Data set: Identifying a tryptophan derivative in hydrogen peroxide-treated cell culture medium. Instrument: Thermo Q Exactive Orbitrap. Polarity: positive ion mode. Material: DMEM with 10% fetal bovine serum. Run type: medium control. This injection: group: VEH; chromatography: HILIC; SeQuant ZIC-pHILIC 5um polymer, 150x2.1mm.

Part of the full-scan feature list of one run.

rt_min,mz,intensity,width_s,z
3.17,89.0714,9.1e4,11,-
3.17,182.1172,8.2e4,19,-
3.17,144.1017,7.9e4,11,-
3.17,227.1636,7.5e4,13,-
3.17,303.1727,7.1e4,8,-
3.17,468.3073,6.5e4,12,-
3.17,307.1798,6.4e4,6,-
3.17,301.2842,6.0e4,10,-
3.17,87.0446,5.6e4,11,-
3.17,219.0615,5.3e4,5,-
3.17,99.0808,5.3e4,9,-
3.17,131.0815,5.1e4,6,-
3.17,208.1690,4.6e4,7,-
3.17,202.1797,4.5e4,9,-
3.17,257.1641,3.9e4,8,-
3.19,192.1015,1.4e5,12,-
3.19,198.1847,1.3e5,11,-
3.19,214.1565,1.3e5,13,-
3.19,204.1378,1.1e5,13,-
3.19,266.1716,1.1e5,8,-
3.19,158.0743,7.0e4,9,-
3.19,200.0848,6.7e4,8,-
3.19,281.1948,6.5e4,11,-
3.19,176.0702,6.4e4,9,-
3.19,259.1169,5.9e4,12,-
3.19,232.1326,5.5e4,9,-
3.19,190.1222,4.9e4,10,-
3.19,237.1227,4.2e4,9,-
3.19,302.3040,3.9e4,50,-
3.21,277.1272,2.9e5,10,-
3.21,213.1017,2.1e5,16,-
3.21,323.2053,1.4e5,11,-
3.21,171.1073,1.4e5,13,-
3.21,263.1480,9.0e4,16,-
3.21,253.0454,8.5e4,10,-
3.21,203.0844,7.6e4,9,-
3.21,295.0560,7.3e4,13,-
3.21,169.1222,7.1e4,24,-
3.21,240.2313,4.9e4,9,-
3.21,272.7729,4.6e4,8,-
3.24,343.2944,3.5e5,13,1
3.24,432.2791,3.2e5,10,1
3.24,282.0720,3.1e5,13,-
3.24,226.1643,2.7e5,9,-
3.24,279.1694,1.0e5,10,-
3.24,280.1745,8.3e4,18,-
3.24,207.1123,8.3e4,10,-
3.24,179.1274,8.2e4,17,-
3.24,299.1091,7.8e4,8,-
3.24,115.0868,7.2e4,12,-
3.24,217.1178,7.1e4,9,-
3.24,513.2668,5.7e4,8,-
3.24,237.0142,4.7e4,13,-
3.24,310.1849,4.2e4,9,-
3.24,322.1851,3.4e4,6,-
3.24,307.0954,2.8e4,23,-
3.26,371.2530,7.1e4,9,-
3.26,228.1047,5.9e4,7,-
3.26,371.2265,5.5e4,8,-
3.26,165.1020,5.0e4,14,-
3.26,179.1176,4.4e4,14,-
3.26,228.1158,3.5e4,5,-
3.28,117.0912,1.6e5,9,-
3.28,268.1744,1.3e5,14,-
3.28,247.1532,1.1e5,10,-
3.28,229.1177,7.2e4,10,-
3.28,348.3097,6.1e4,17,-
3.30,190.0892,3.2e5,8,-
3.30,194.0962,1.0e5,6,-
3.30,211.1224,7.7e4,14,-
3.30,326.2162,6.1e4,10,-
3.30,123.1169,5.8e4,30,-
3.30,186.0944,5.2e4,7,-
3.30,330.2112,3.4e4,7,-
3.32,187.1072,3.0e5,7,-
3.32,245.1852,2.6e5,10,-
3.32,128.1070,1.4e5,10,-
3.32,256.0961,1.3e5,13,-
3.32,164.0736,1.2e5,9,-
3.32,211.1436,1.1e5,13,-
3.32,229.0855,7.9e4,13,-
3.32,115.0756,7.7e4,22,-
3.32,249.1325,7.7e4,9,-
3.32,238.0346,7.5e4,14,-
3.32,131.1179,7.3e4,7,-
3.32,248.1272,7.0e4,8,-
3.32,210.1119,4.0e4,20,-
3.32,139.0752,3.8e4,16,-
3.32,113.0599,3.4e4,19,-
3.35,262.1638,3.0e5,8,-
3.35,184.1077,2.9e5,7,-
3.35,172.1329,2.3e5,17,-
3.35,156.1016,2.0e5,10,-
3.35,185.1169,1.5e5,14,-
3.35,190.1432,1.4e5,9,-
3.35,215.1275,1.2e5,10,-
3.35,233.1374,1.1e5,8,-
3.35,256.7055,1.0e5,20,-
3.35,197.1167,1.0e5,21,-
3.35,206.0570,9.4e4,7,-
3.35,220.1325,9.0e4,24,-
3.35,266.1590,8.9e4,13,-
3.35,194.1534,8.8e4,20,-
3.35,203.1385,7.5e4,7,-
3.35,135.1167,7.4e4,25,-
3.35,114.0552,7.2e4,13,-
3.35,272.1154,6.7e4,6,-
3.35,271.1755,6.4e4,6,-
3.35,271.1530,5.9e4,9,-
3.35,72.0450,5.2e4,20,-
3.35,220.1537,4.7e4,12,-
3.35,185.1279,4.1e4,15,-
3.35,236.1273,4.1e4,14,-
3.35,264.1797,3.6e4,7,-
3.37,256.2480,3.5e5,9,-
3.37,275.1412,3.1e5,5,-
3.37,323.1688,3.0e5,6,-
3.37,198.1483,3.0e5,6,-
3.37,216.1588,3.0e5,6,-
3.37,340.1953,2.9e5,8,-
3.37,276.1220,2.8e5,6,-
3.37,184.0600,2.7e5,8,-
3.37,326.1970,2.7e5,8,-
3.37,231.1697,2.6e5,8,-
3.37,167.1064,2.4e5,13,-
3.37,179.0634,2.3e5,15,-
3.37,390.2265,1.8e5,10,2
3.37,251.1481,1.8e5,8,-
3.37,202.0860,1.6e5,8,-
3.37,221.1374,1.5e5,10,-
3.37,282.1900,1.4e5,8,-
3.37,109.1015,1.4e5,38,-
3.37,234.1329,1.4e5,8,-
3.37,199.0958,1.2e5,9,-
3.37,236.1487,1.2e5,8,-
3.37,230.1490,1.2e5,7,-
3.37,245.1374,1.1e5,8,-
3.37,270.1538,1.1e5,6,-
3.37,165.0907,1.0e5,8,-
3.37,111.0919,9.6e4,9,-
3.37,155.1064,9.5e4,25,-
3.37,111.1170,9.3e4,9,-
3.37,281.1742,9.3e4,7,-
3.37,179.1062,8.8e4,9,-
3.37,208.0961,8.4e4,12,-
3.37,153.0907,8.2e4,13,-
3.37,213.1113,8.0e4,8,-
3.37,158.1172,7.7e4,12,-
3.37,243.1219,7.4e4,9,-
3.37,244.1534,6.7e4,8,-
3.37,170.1173,6.6e4,25,-
3.37,137.0960,6.5e4,9,-
3.37,257.1485,6.4e4,33,-
3.37,246.1329,5.9e4,8,-
3.37,198.1119,5.8e4,15,-
3.37,213.1228,5.4e4,20,-
3.37,257.1372,5.2e4,8,-
3.37,125.0960,5.2e4,21,-
3.37,260.1483,4.9e4,13,-
3.37,85.0653,4.9e4,12,-
3.37,128.0706,4.6e4,38,-
3.37,200.1275,4.5e4,12,-
3.37,232.1537,4.4e4,17,-
3.37,312.2005,4.3e4,12,-
3.37,126.0913,4.2e4,25,-
3.37,227.1384,4.2e4,16,-
3.37,292.1744,4.1e4,9,-
3.37,228.1225,4.1e4,24,-
3.37,173.1169,4.0e4,15,-
3.40,261.1298,3.5e5,7,-
3.40,282.1710,3.0e5,7,-
3.40,274.2729,2.9e5,17,1
3.40,187.1436,2.6e5,15,-
3.40,201.1116,2.0e5,8,-
3.40,229.1541,1.9e5,8,-
3.40,402.2109,1.6e5,5,-
3.40,101.0601,1.5e5,9,-
3.40,219.1222,1.4e5,8,-
3.40,176.0913,1.4e5,7,-
3.40,342.2627,1.3e5,7,-
3.40,171.1012,1.3e5,7,-
3.40,219.1121,1.3e5,12,-
3.40,204.1224,1.2e5,13,-
3.40,222.1328,1.1e5,8,-
3.40,364.1952,1.1e5,5,-
3.40,107.0494,1.1e5,15,-
3.40,196.0960,1.0e5,9,-
3.40,187.0960,8.2e4,5,-
3.40,202.1433,7.9e4,25,-
3.40,238.1069,7.8e4,7,-
3.40,244.1650,7.7e4,6,-
3.40,265.1284,7.5e4,12,-
3.40,173.1281,7.3e4,13,-
3.40,298.2729,7.2e4,24,-
3.40,188.1276,6.7e4,9,-
3.40,161.1281,6.5e4,6,-
3.40,160.0964,6.2e4,21,-
3.40,141.0908,5.8e4,33,-
3.40,241.1035,5.7e4,6,-
3.40,151.1227,5.4e4,9,-
